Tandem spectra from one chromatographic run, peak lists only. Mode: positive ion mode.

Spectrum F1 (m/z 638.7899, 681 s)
103.0736 531
121.1364 531
151.1933 538
283.3535 657
318.3966 566
482.6702 999
495.5853 615
574.6974 510
603.7603 671
618.8226 538

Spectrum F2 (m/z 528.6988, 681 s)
121.1364 124
247.9121 138
271.2310 113
272.1027 117
296.2204 119
319.3232 113
525.7326 969
526.6848 552
526.7318 707
528.7034 999

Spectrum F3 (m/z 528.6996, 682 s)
225.2263 164
468.9770 133
486.4795 139
507.7103 267
525.7304 705
526.4395 137
526.6306 174
526.6859 413
526.7335 524
528.7003 999

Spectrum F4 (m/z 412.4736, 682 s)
123.1513 122
137.1354 114
158.1982 161
176.1177 147
187.1611 134
200.1627 108
245.2088 157
257.1816 128
394.1676 118
412.4740 999

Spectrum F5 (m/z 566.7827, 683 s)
149.0656 484
249.1944 347
506.7349 390
510.7083 540
520.7303 604
521.7372 330
563.6784 823
564.7045 532
564.7993 738
566.7842 999

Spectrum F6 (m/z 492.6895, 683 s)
123.1514 110
124.1200 153
180.2098 123
210.2669 127
217.1306 135
401.3279 155
448.4296 116
478.6772 215
490.6695 331
492.6905 999

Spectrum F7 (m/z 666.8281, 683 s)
161.1501 249
182.1768 245
247.3103 371
468.6718 283
510.7046 999
511.7122 291
518.7230 283
535.7821 241
630.7969 371
663.7907 329

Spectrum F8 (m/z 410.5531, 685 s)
98.1232 254
124.1508 272
158.1978 999
159.2062 318
186.2359 486
238.2148 245
273.2197 236
283.2476 254
296.3411 241
326.2894 268

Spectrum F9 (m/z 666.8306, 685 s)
109.1303 475
121.0077 251
211.2639 441
482.6721 292
483.6750 277
510.7085 999
511.7103 647
618.8032 284
630.7966 337
663.9474 535

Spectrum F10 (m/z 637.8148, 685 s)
173.8748 351
247.3121 296
283.3431 549
291.2161 336
430.0931 458
482.6724 466
622.8054 312
634.9031 999
635.7745 770
635.8958 407

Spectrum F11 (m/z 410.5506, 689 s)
106.1007 177
107.1189 185
109.0908 180
123.1510 185
125.1046 160
132.1340 152
137.1816 154
158.1976 999
160.2105 174
172.2159 146

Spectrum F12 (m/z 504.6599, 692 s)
136.1622 130
149.1744 136
182.1882 261
251.1954 138
335.2718 145
462.9367 170
485.9164 153
501.6670 640
502.6684 589
504.6621 999

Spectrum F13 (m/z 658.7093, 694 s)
109.1175 150
118.1063 150
119.1022 150
166.1243 185
169.1460 152
286.3490 167
430.3539 167
604.8639 236
656.5789 150
658.7124 999

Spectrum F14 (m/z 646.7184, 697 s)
124.1040 131
209.1427 127
252.2999 131
264.3051 999
279.1562 135
279.2791 123
345.3323 135
372.3702 135
644.7008 135
646.7158 495

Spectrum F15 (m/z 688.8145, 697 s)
133.1250 173
153.1300 143
156.1610 159
317.2951 236
466.6555 201
538.7465 161
686.6260 222
686.7498 150
686.8011 140
688.8197 999

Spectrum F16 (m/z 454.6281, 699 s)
96.1189 814
98.0936 703
111.1463 703
127.9452 790
217.2489 901
265.2019 777
436.6638 703
438.6953 901
448.1524 999
450.2592 703

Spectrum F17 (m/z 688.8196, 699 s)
121.0230 110
123.1494 98
163.1199 95
225.1642 96
466.6671 204
538.7460 104
547.6145 102
686.6335 154
686.7955 198
688.8182 999

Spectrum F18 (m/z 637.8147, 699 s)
95.1119 599
151.1864 426
262.3250 440
337.3650 486
339.3805 999
482.6690 480
510.7076 806
634.9033 539
635.7755 886
635.9925 546

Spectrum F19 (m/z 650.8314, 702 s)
109.1313 406
159.1960 443
230.9717 475
466.6711 624
566.6779 462
609.6602 412
647.6182 468
647.8152 999
648.8110 462
648.9391 587

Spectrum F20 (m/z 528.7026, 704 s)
107.0805 88
175.1937 78
258.3192 78
369.4577 94
493.6926 120
507.7249 79
525.7348 819
526.6863 248
526.7402 120
528.7021 999

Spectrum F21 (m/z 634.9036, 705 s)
282.3539 557
289.2016 259
337.3698 683
466.6663 427
482.6627 247
510.7044 563
631.7524 338
632.7686 281
632.7903 291
634.9049 999

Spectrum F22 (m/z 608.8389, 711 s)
143.1120 353
235.2004 327
265.2681 399
520.7252 999
520.8189 306
521.7293 466
522.7391 323
590.7903 399
606.8472 500
608.8356 462

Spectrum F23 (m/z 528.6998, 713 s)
111.1186 98
147.1407 104
208.1615 96
412.4522 104
466.6725 90
525.0120 91
525.7271 767
526.7299 314
526.8174 111
528.6982 999

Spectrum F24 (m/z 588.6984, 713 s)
94.0906 84
117.0984 85
125.1203 82
138.1334 104
163.1904 87
186.0311 84
272.2862 85
466.6946 79
586.6838 104
588.6975 999

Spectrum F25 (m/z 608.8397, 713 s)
120.1123 468
166.1574 601
286.9121 460
329.3984 570
520.7402 999
522.7401 531
590.7772 523
591.7895 460
606.8232 695
606.8569 710

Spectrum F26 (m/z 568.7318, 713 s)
236.3005 644
480.6599 422
510.6973 749
511.7130 302
520.7312 595
521.7285 341
530.6807 398
549.6947 383
566.7250 630
566.7872 999

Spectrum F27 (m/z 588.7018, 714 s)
101.0895 57
138.1359 56
166.1510 59
444.1675 62
482.6604 71
561.6658 67
585.6398 74
585.7913 69
586.6946 178
588.7000 999

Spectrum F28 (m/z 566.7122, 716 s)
95.1136 567
135.1497 591
211.2668 561
247.3130 561
511.7070 835
520.7361 944
521.7313 999
530.6820 603
549.7672 554
564.8015 902

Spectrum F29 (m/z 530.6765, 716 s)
124.1228 132
151.1381 156
160.0867 130
275.2174 136
291.3070 126
337.2936 118
467.7120 126
516.2531 140
527.7296 315
528.7034 999

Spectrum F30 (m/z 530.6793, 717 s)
105.0982 99
151.1376 164
153.1238 87
197.1844 94
299.3537 97
362.2736 91
526.1786 108
527.7310 87
528.7011 999
530.6827 302

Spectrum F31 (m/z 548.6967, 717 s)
429.0631 386
464.6501 531
492.6892 999
493.6997 436
508.6961 740
509.6954 538
510.7082 765
532.7960 443
545.7443 386
546.7395 493

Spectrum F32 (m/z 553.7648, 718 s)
484.6732 204
492.6914 426
493.6920 194
506.7076 214
508.6835 216
510.7103 369
534.7137 361
550.7150 242
550.7889 999
551.7925 468

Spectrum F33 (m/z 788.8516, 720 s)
110.1269 85
184.1263 999
185.1307 189
466.6712 176
472.5414 86
508.7065 130
522.7495 143
523.7595 85
588.7042 84
788.8497 86

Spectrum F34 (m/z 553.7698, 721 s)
464.6577 333
492.6963 706
493.6952 579
508.6911 445
509.6969 386
510.7018 473
534.7171 501
536.7310 296
550.7905 999
551.7870 949

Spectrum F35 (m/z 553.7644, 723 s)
482.6764 290
492.6912 743
493.6977 471
494.6870 322
508.6898 374
510.7074 403
550.7849 999
551.7478 455
551.7860 643
553.7661 293

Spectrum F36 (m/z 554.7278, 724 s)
482.6649 262
492.6938 594
493.6942 446
508.6874 487
510.7093 433
535.7173 262
536.6830 275
551.7407 278
552.7606 519
554.7205 999

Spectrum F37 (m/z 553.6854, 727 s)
226.2818 603
254.3184 999
256.3189 319
266.3155 241
508.6129 416
509.6201 310
534.6354 342
550.7112 859
551.4333 270
551.7066 746

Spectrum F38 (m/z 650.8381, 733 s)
111.1206 452
143.1198 383
167.1550 417
226.1738 459
286.3584 465
327.3219 404
405.4197 424
538.8873 472
630.8124 664
647.8261 999

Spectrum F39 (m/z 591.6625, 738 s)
125.1445 168
161.1394 128
172.1922 138
195.1756 124
262.3299 142
506.7062 150
508.6736 255
588.6923 170
589.7077 166
591.6642 999

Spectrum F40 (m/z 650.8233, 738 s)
123.1531 493
128.0412 527
212.0543 500
264.0468 638
483.6684 638
612.7861 465
630.7914 645
647.8201 999
648.6229 555
648.7646 513

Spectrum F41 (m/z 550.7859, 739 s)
95.1160 135
246.1634 154
339.3245 122
464.6546 162
492.6934 264
508.6913 999
509.6945 330
510.7012 199
520.7234 214
550.7886 992

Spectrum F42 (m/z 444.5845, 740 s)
95.1160 931
125.1143 796
126.0723 756
151.1867 878
164.1680 850
177.1595 999
191.2392 931
341.2426 891
359.2720 945
411.4255 864

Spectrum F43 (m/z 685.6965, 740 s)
117.0561 154
178.1506 154
414.3867 141
471.5614 141
479.6693 137
617.6885 999
617.7928 173
618.6931 334
618.8087 137
683.8273 197

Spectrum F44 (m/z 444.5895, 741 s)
110.1296 999
119.1425 739
136.1593 680
156.1770 724
166.1452 739
262.2581 825
300.7908 898
307.2245 753
371.0768 739
393.0307 796

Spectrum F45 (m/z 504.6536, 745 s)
124.1220 145
142.1358 98
175.1996 97
187.1707 103
200.2542 109
347.1477 101
417.8538 100
429.4216 106
502.4617 101
504.6547 999

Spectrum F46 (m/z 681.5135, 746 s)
193.0096 76
264.3006 83
269.0458 82
292.3383 82
381.1895 326
437.2563 124
513.3068 115
617.5964 84
679.8753 74
681.5164 999

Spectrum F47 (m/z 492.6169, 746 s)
207.9878 545
240.3050 892
254.3162 768
256.3015 850
258.3157 520
272.3398 999
357.1899 570
472.0387 520
490.3995 702
490.6008 966

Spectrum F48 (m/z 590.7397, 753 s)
91.0047 145
109.1334 152
124.1276 168
125.1100 147
149.0679 145
352.2572 140
506.6711 149
508.7048 149
588.7001 189
590.7372 999

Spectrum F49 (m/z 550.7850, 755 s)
123.1539 111
311.0792 113
464.6511 292
492.6905 596
493.6965 327
508.6917 354
510.7056 168
534.7393 164
548.7601 130
550.7841 999

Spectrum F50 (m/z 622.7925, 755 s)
135.1593 632
232.9694 615
261.2057 615
508.6805 999
511.7182 580
521.8394 572
522.7439 640
619.7780 819
620.6965 862
620.7639 888

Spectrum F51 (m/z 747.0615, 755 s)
184.1232 406
467.6904 239
482.6711 255
510.7069 300
536.7316 246
605.7197 305
709.5839 999
710.5855 475
745.0507 331
747.0621 310

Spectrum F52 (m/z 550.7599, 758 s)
345.9942 94
492.6655 413
493.6676 143
494.7357 92
508.6612 122
508.7091 96
510.6747 224
534.6830 215
548.7053 154
550.7593 999

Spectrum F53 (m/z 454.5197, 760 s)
198.2312 71
202.2289 59
214.2599 72
226.2634 165
230.2585 112
254.2949 181
282.3253 79
436.5096 151
437.5077 130
454.5200 999

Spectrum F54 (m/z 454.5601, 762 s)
198.2469 242
199.2504 248
202.2464 185
212.2660 366
226.2836 753
227.2814 207
230.2782 350
254.3179 999
258.3163 470
452.5389 174

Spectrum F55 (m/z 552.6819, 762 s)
226.2816 265
254.3184 568
256.2998 172
257.3001 142
268.3367 359
282.3507 999
296.3345 142
534.6626 125
550.7032 871
552.6885 127

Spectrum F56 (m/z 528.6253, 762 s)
121.0793 119
124.1035 121
254.3162 330
255.3228 358
269.3372 148
508.6085 148
525.6562 999
526.6560 333
526.7101 118
528.6215 493

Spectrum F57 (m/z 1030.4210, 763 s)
159.0135 44
494.7049 999
494.7824 73
495.7046 521
496.6873 153
497.6931 70
522.7414 87

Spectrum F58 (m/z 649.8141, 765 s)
111.1252 801
111.1498 619
214.8280 595
262.3267 999
482.6627 571
524.7192 642
536.7168 666
537.7272 666
538.7407 714
647.8257 634

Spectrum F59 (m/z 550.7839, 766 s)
134.1363 101
464.6524 214
492.6883 212
493.6883 108
510.6992 272
510.7320 106
511.6982 109
534.7101 110
548.7213 119
550.7813 999

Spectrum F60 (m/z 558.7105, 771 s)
199.1519 139
224.1717 114
255.1898 122
315.2084 154
335.3136 111
531.5180 107
537.7191 109
555.7948 116
556.7333 587
558.7144 999

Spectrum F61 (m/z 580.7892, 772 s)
236.2997 280
282.3534 350
492.6819 356
510.7006 265
520.7260 347
536.7186 999
537.7178 612
562.7437 774
564.7526 317
577.6968 432

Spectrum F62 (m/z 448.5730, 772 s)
111.0358 757
111.1238 848
150.1642 939
151.1354 681
166.1454 787
173.1313 999
220.2332 787
299.1121 893
357.3697 727
359.3229 863

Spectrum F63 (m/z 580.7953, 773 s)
301.2241 438
311.3825 438
492.6830 560
520.7306 767
536.7239 999
537.7275 590
538.7267 417
562.7456 662
563.7532 970
578.7982 523

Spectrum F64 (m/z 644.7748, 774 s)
109.1062 230
111.1206 95
111.1435 109
124.0836 99
163.0452 105
164.1616 96
235.8992 101
482.7226 90
630.7450 88
644.7811 999

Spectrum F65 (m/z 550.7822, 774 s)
492.6845 292
493.6957 101
494.6960 179
508.6867 115
510.7042 158
511.7071 91
520.7192 85
534.7214 213
548.7271 152
550.7833 999

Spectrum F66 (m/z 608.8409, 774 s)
482.6638 926
492.6858 917
506.6743 687
520.7257 962
521.7361 990
594.7434 999
605.7511 669
606.8206 861
606.8596 779
608.8382 990

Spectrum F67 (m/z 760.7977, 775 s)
184.1235 999
185.1271 64
482.6681 112
494.7054 123
760.7950 80

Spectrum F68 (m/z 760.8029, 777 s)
62.0913 46
150.1520 46
184.1264 999
185.1296 189
315.0722 44
480.6807 54
482.6688 169
483.6665 57
536.7337 65
760.8033 66

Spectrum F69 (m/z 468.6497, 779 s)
74.9116 62
96.1155 50
103.1189 55
165.2044 54
179.1503 57
206.0204 55
283.0182 50
289.1855 55
466.6695 538
468.6508 999

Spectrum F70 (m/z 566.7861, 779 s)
209.1714 287
283.3394 287
311.3853 291
416.3884 316
510.7135 699
520.7338 501
523.8375 308
548.7460 472
564.7841 759
566.7880 999

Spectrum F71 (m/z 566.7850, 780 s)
227.0152 405
466.6767 400
510.7108 917
511.7079 388
512.7098 382
520.7396 681
521.7288 594
524.7163 470
564.7665 694
566.7870 999

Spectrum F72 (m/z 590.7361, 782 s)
121.0404 119
124.1286 214
203.2010 122
273.3346 133
321.2453 124
482.6817 138
541.6223 135
588.7219 220
588.7572 175
590.7342 999

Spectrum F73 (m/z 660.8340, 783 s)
123.1255 131
124.1209 999
125.1161 142
164.0531 107
307.0401 46
510.7770 45
521.6069 135
522.7761 52
615.5683 55
660.8311 89

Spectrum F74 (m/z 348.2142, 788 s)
82.8741 50
123.9560 48
148.0886 339
165.1078 110
190.0946 99
191.0866 55
200.1071 60
230.1392 999
231.1414 173
232.1436 52

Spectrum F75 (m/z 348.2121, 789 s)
148.0850 553
150.9789 67
165.1114 80
168.1116 65
189.1096 106
206.1397 86
207.1256 65
230.1390 999
231.1400 287
248.1576 81

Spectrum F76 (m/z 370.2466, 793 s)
51.9166 74
107.0619 121
124.0855 999
125.0735 100
125.0881 222
148.0856 133
212.1161 73
232.1112 78
271.1692 138
351.1722 78

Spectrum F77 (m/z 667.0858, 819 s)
305.0065 110
374.8914 106
400.9669 96
415.2585 106
427.9232 128
490.9457 112
500.7767 106
621.5301 177
622.0287 999
622.1091 126

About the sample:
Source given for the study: Pseudomonas aeruginosa group
MS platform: maXis
Study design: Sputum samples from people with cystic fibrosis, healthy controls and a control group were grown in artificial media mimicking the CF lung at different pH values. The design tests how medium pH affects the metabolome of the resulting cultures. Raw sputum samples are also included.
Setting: pH 7.5
Material: sputum culture in artificial CF medium
Project: WinCF pH Experiments
